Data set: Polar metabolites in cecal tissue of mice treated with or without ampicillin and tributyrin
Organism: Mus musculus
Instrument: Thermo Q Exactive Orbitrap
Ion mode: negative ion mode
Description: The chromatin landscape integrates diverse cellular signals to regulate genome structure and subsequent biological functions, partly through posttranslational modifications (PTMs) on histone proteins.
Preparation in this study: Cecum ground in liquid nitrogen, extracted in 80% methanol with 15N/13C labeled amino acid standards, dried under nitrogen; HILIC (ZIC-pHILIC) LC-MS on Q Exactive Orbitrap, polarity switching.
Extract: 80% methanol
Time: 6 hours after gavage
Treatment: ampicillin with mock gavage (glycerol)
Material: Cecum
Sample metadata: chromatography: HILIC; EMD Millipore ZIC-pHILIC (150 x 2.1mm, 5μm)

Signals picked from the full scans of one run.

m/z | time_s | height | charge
106.041 | 503 | 6.2e6 | 1
107.036 | 503 | 1.7e6 | 1
115.004 | 503 | 1.4e6 | -
109.041 | 503 | 8.6e5 | 1
132.057 | 503 | 7.3e5 | -
145.052 | 503 | 6.5e5 | 1
110.036 | 503 | 5.1e5 | -
92.026 | 503 | 5.0e5 | -
82.041 | 505 | 4.5e5 | -
65.014 | 505 | 3.8e5 | -
88.040 | 507 | 6.2e5 | -
71.014 | 511 | 5.4e5 | -
253.051 | 511 | 5.2e5 | 1
166.054 | 522 | 5.2e5 | -
445.078 | 534 | 9.2e5 | 1
129.019 | 545 | 2.8e6 | 1
191.020 | 545 | 2.6e6 | -
219.015 | 545 | 5.6e5 | -
164.072 | 549 | 4.2e6 | 1
99.009 | 549 | 3.7e5 | -
174.099 | 551 | 2.3e6 | -
128.010 | 551 | 6.2e5 | -
59.014 | 557 | 3.8e5 | -
218.103 | 559 | 1.6e6 | 1
166.018 | 561 | 2.0e6 | 1
88.041 | 561 | 5.9e5 | -
130.087 | 566 | 6.5e6 | 1
137.105 | 566 | 1.6e6 | -
296.617 | 568 | 6.2e5 | 2
594.242 | 571 | 1.0e6 | 1
106.041 | 572 | 5.0e6 | 1
107.036 | 572 | 1.3e6 | 1
132.057 | 572 | 5.4e5 | -
145.052 | 572 | 4.9e5 | -
110.036 | 572 | 4.0e5 | -
92.026 | 572 | 3.9e5 | -
103.040 | 576 | 1.6e6 | 1
61.988 | 578 | 3.6e7 | -
267.073 | 578 | 5.3e6 | 1
135.031 | 578 | 5.5e5 | 1
254.015 | 589 | 1.7e6 | -
137.105 | 591 | 1.4e6 | -
236.005 | 591 | 5.6e5 | -
146.966 | 593 | 7.9e5 | -
462.192 | 605 | 1.7e6 | 1
72.993 | 608 | 4.8e5 | -
160.061 | 610 | 4.4e5 | -
89.025 | 612 | 1.6e8 | 1
187.042 | 612 | 4.8e6 | 1
186.046 | 612 | 1.2e6 | -
87.009 | 614 | 7.5e5 | -
106.041 | 616 | 3.3e6 | 1
107.036 | 616 | 1.0e6 | -
83.025 | 616 | 7.5e5 | -
109.041 | 616 | 5.5e5 | -
145.052 | 616 | 4.3e5 | -
148.044 | 629 | 2.2e6 | 1
199.038 | 629 | 1.0e6 | 1
243.062 | 629 | 8.1e5 | 1
154.058 | 631 | 1.2e6 | -
203.083 | 631 | 1.0e6 | 1
94.981 | 633 | 3.8e5 | -
151.026 | 641 | 1.2e7 | 1
151.061 | 664 | 1.1e6 | -
116.072 | 666 | 3.3e6 | 1
194.103 | 666 | 2.6e6 | 1
114.056 | 666 | 2.0e6 | 1
122.086 | 666 | 6.3e5 | -
120.070 | 666 | 5.5e5 | -
152.002 | 668 | 1.8e6 | 1
128.010 | 674 | 6.8e6 | 1
239.077 | 678 | 8.6e5 | 1
103.040 | 687 | 3.9e5 | 1
128.035 | 693 | 8.8e6 | 1
134.049 | 693 | 7.5e5 | -
146.082 | 695 | 3.8e5 | -
155.010 | 697 | 7.7e5 | 1
206.103 | 697 | 6.1e5 | 1
179.056 | 699 | 6.3e5 | 1
367.105 | 699 | 5.3e5 | 1
61.988 | 706 | 1.8e6 | -
158.979 | 706 | 1.4e6 | 1
146.046 | 706 | 1.2e6 | 1
174.956 | 706 | 4.8e5 | 1
227.067 | 708 | 4.0e5 | -
157.037 | 710 | 1.7e6 | 1
119.035 | 712 | 5.5e5 | 1
189.041 | 716 | 2.9e6 | 1
124.991 | 718 | 3.9e6 | 1
149.046 | 726 | 3.7e6 | 1
75.009 | 726 | 5.6e5 | -
181.072 | 728 | 6.4e6 | 1
371.136 | 728 | 1.5e6 | 1
180.067 | 728 | 6.7e5 | -
190.094 | 730 | 4.4e5 | -
106.041 | 730 | 3.9e5 | -
137.036 | 738 | 5.6e5 | 1
112.986 | 749 | 1.2e6 | 1
187.098 | 767 | 5.8e5 | 1
105.019 | 775 | 8.2e5 | 1
179.056 | 778 | 2.0e6 | 1
302.101 | 782 | 4.3e6 | 1
242.080 | 782 | 1.4e6 | 1
165.040 | 782 | 1.2e6 | 1
387.165 | 786 | 4.1e5 | 1
209.067 | 788 | 7.6e5 | 1
88.041 | 790 | 2.7e7 | 1
130.062 | 790 | 1.0e7 | 1
106.041 | 793 | 1.1e6 | -
290.088 | 797 | 7.7e5 | 1
147.030 | 803 | 1.1e6 | 1
287.052 | 803 | 5.1e5 | 1
118.051 | 805 | 9.4e6 | 1
74.025 | 805 | 5.0e5 | -
163.025 | 807 | 2.2e6 | 1
123.061 | 807 | 1.4e6 | -
103.004 | 807 | 1.2e6 | 1
138.020 | 807 | 5.6e5 | 1
191.056 | 813 | 7.5e6 | 1
165.040 | 813 | 1.5e6 | 1
154.062 | 815 | 2.2e6 | 1
80.917 | 815 | 8.9e5 | -
78.919 | 815 | 8.3e5 | -
163.073 | 815 | 7.5e5 | -
135.030 | 816 | 6.8e6 | 1
245.043 | 816 | 1.7e6 | 1
174.829 | 826 | 5.8e5 | -
167.021 | 828 | 9.6e6 | 1
179.056 | 828 | 5.3e6 | 1
170.833 | 828 | 2.7e6 | 1
168.836 | 828 | 1.7e6 | -
335.049 | 828 | 9.9e5 | 1
128.010 | 828 | 5.2e5 | -
96.970 | 830 | 5.8e6 | -
226.996 | 830 | 4.5e6 | 1
197.808 | 830 | 3.8e6 | -
195.811 | 830 | 2.8e6 | -
98.967 | 830 | 2.2e6 | 1
199.805 | 830 | 1.9e6 | -
173.009 | 830 | 1.0e6 | -
162.839 | 830 | 7.5e5 | 1
160.842 | 830 | 7.5e5 | -
208.986 | 830 | 6.1e5 | 1
99.009 | 830 | 5.9e5 | 1
201.802 | 830 | 3.8e5 | -
106.041 | 832 | 5.0e5 | 1
145.014 | 834 | 1.6e6 | 1
292.036 | 834 | 7.4e5 | 1
466.124 | 834 | 7.4e5 | 1
165.019 | 838 | 9.4e5 | 1
128.010 | 838 | 4.6e5 | -
480.140 | 838 | 5.5e5 | 1
749.081 | 840 | 4.8e5 | 1
195.811 | 841 | 1.3e6 | -
874.096 | 842 | 4.0e5 | 1
499.052 | 846 | 8.8e5 | 1
124.007 | 847 | 1.3e8 | 1
249.022 | 847 | 5.0e6 | 1
79.957 | 847 | 1.9e6 | -
125.007 | 847 | 1.1e6 | -
167.997 | 847 | 5.6e5 | -
624.067 | 848 | 4.0e5 | 1
145.062 | 849 | 6.1e6 | 1
125.004 | 849 | 5.1e5 | -
106.041 | 855 | 9.6e5 | -
128.010 | 860 | 5.0e5 | -
165.040 | 862 | 1.8e6 | 1
147.030 | 866 | 1.1e6 | -
74.025 | 866 | 5.6e5 | -
131.046 | 868 | 2.1e6 | 1
128.010 | 868 | 5.5e5 | -
112.986 | 870 | 4.3e5 | 1
664.118 | 880 | 1.1e6 | 1
195.051 | 882 | 5.6e6 | 1
662.103 | 882 | 3.5e6 | 1
540.054 | 882 | 3.5e6 | 1
214.049 | 884 | 3.5e6 | 1
561.112 | 884 | 5.0e5 | 1
104.035 | 885 | 2.6e6 | 1
346.056 | 887 | 2.4e6 | 1
174.088 | 887 | 1.2e6 | 1
174.017 | 887 | 8.1e5 | -
131.083 | 887 | 6.5e5 | 1
693.120 | 888 | 5.3e5 | 1
461.152 | 888 | 4.0e5 | 1
379.069 | 889 | 5.0e5 | 1
522.088 | 890 | 8.1e5 | 1
175.025 | 893 | 2.0e7 | 1
359.043 | 893 | 1.9e6 | 1
201.021 | 893 | 7.1e5 | 1
358.046 | 893 | 5.3e5 | -
653.140 | 893 | 4.3e5 | 1
115.004 | 895 | 6.7e5 | 1
106.041 | 897 | 6.9e5 | 1
490.095 | 899 | 4.0e5 | 1
306.076 | 901 | 9.1e6 | 1
106.041 | 905 | 6.1e5 | -
228.064 | 910 | 1.8e6 | 1
168.043 | 910 | 1.2e6 | 1
110.985 | 912 | 7.7e5 | -
